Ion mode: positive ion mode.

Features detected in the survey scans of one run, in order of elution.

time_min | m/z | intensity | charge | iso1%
5.95 | 442.355 | 3.6e3 | 1 | 31
5.95 | 414.757 | 2.4e3 | - | -
5.95 | 255.010 | 2.1e3 | - | -
5.95 | 245.914 | 2.0e3 | - | -
5.95 | 272.933 | 6.9e3 | - | -
5.95 | 126.992 | 3.7e3 | - | -
5.95 | 125.087 | 3.7e3 | - | -
5.96 | 482.325 | 1.0e4 | 1 | 26
5.96 | 282.907 | 3.9e3 | - | -
5.96 | 260.641 | 2.8e3 | - | -
5.96 | 528.307 | 2.0e3 | - | -
5.97 | 526.294 | 7.7e3 | - | -
5.97 | 217.104 | 3.1e3 | - | -
5.97 | 272.936 | 7.2e3 | - | -
5.98 | 398.325 | 1.2e4 | 1 | 22
5.98 | 302.218 | 2.0e3 | - | -
5.99 | 568.341 | 8.5e3 | 1 | 30
5.99 | 303.647 | 2.9e3 | - | -
5.99 | 460.273 | 2.9e3 | - | -
5.99 | 473.197 | 6.1e3 | 1 | 23
5.99 | 497.197 | 5.2e3 | - | -
5.99 | 524.279 | 5.1e3 | - | -
5.99 | 500.272 | 4.6e3 | 1 | 30
5.99 | 337.272 | 3.2e3 | 1 | 27
6.00 | 258.623 | 5.7e3 | 2 | 30
6.00 | 479.185 | 5.2e3 | - | -
6.00 | 627.539 | 3.6e3 | - | -
6.00 | 326.321 | 3.2e3 | - | -
6.00 | 361.272 | 2.7e3 | - | -
6.00 | 484.285 | 2.2e3 | - | -
6.00 | 603.291 | 2.0e3 | - | -
6.01 | 524.271 | 4.4e3 | 1 | 37
6.01 | 229.139 | 3.4e3 | - | -
6.01 | 88.952 | 1.2e4 | - | -
6.01 | 101.950 | 7.7e3 | - | -
6.01 | 188.917 | 7.6e3 | - | -
6.01 | 151.036 | 6.9e3 | - | -
6.01 | 558.289 | 4.3e3 | - | -
6.01 | 77.039 | 2.7e3 | - | -
6.01 | 343.194 | 2.1e3 | - | -
